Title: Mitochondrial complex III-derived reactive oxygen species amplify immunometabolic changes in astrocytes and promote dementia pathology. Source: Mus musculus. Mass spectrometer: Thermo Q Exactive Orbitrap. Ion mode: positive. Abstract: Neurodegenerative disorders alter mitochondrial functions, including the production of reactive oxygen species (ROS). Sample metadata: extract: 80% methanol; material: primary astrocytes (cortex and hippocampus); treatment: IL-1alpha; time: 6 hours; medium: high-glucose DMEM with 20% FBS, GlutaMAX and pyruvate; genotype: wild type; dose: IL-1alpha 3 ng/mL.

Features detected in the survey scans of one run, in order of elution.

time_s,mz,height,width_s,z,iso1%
839,442.146,2.0e5,15,1,30
839,238.038,1.0e5,13,-,-
840,305.097,1.5e5,14,-,-
840,327.079,8.2e4,13,-,-
840,218.150,6.3e4,23,-,-
840,464.128,4.4e4,13,-,-
840,295.093,2.9e4,13,-,-
842,240.924,1.3e5,31,-,-
842,380.857,1.0e5,27,-,-
844,590.088,7.1e4,14,-,-
844,380.916,3.2e4,50,-,-
846,458.847,1.0e5,25,-,-
846,243.983,9.3e4,30,-,-
846,330.073,7.3e4,58,-,-
846,360.883,3.4e4,27,-,-
846,478.836,3.1e4,27,-,-
846,554.816,3.0e4,23,-,-
847,496.832,4.0e4,30,-,-
847,420.929,3.5e4,34,-,-
847,299.949,2.9e4,31,-,-
848,399.889,3.4e4,25,-,-
850,322.965,7.4e4,35,-,-
850,243.157,2.9e4,21,-,-
851,377.000,1.7e5,12,-,-
851,262.906,1.3e5,30,-,-
851,183.974,1.3e5,54,-,-
851,372.045,1.3e5,12,-,-
851,158.922,4.9e4,30,-,-
851,164.930,4.8e4,26,-,-
851,401.897,4.1e4,30,-,-
851,245.076,3.5e4,12,-,-
851,499.862,3.3e4,25,-,-
852,379.915,2.1e5,32,-,-
852,263.087,1.4e5,13,-,-
852,291.082,9.6e4,13,-,-
852,191.139,7.1e4,17,-,-
852,456.840,6.3e4,31,-,-
852,300.891,4.4e4,31,-,-
852,460.835,4.2e4,26,-,-
853,313.063,5.5e4,14,-,-
